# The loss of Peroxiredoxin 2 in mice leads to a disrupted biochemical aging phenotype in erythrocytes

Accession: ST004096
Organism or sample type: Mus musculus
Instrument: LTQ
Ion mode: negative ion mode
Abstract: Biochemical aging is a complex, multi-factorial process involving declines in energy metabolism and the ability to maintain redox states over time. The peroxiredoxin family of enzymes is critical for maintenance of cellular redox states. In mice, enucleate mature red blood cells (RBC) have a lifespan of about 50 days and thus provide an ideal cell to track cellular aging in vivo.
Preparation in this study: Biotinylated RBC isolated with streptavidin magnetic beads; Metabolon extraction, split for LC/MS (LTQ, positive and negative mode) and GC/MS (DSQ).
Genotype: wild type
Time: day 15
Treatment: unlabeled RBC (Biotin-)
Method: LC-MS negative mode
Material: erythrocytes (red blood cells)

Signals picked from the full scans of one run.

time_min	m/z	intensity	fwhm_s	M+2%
6.20	649.7	2.3e4	43	-
6.21	398.9	1.9e4	7	-
6.23	833.0	1.3e5	2	-
6.24	854.4	7.5e4	3	20
6.25	818.2	1.4e5	10	19
6.25	106.6	6.6e4	5	-
6.25	805.0	1.6e4	2	-
6.25	870.2	2.1e4	11	-
6.26	831.6	1.3e5	2	-
6.26	409.4	1.1e5	2	11
6.27	817.5	1.8e4	4	-
6.30	159.1	3.6e4	37	-
6.30	145.0	1.4e5	9	-
6.32	163.2	3.5e4	54	-
6.32	166.1	3.4e4	51	-
6.32	119.1	1.9e4	48	-
6.33	161.1	2.5e4	50	-
6.34	228.9	2.7e4	9	-
6.35	190.3	2.3e4	11	-
6.35	103.2	1.7e4	41	-
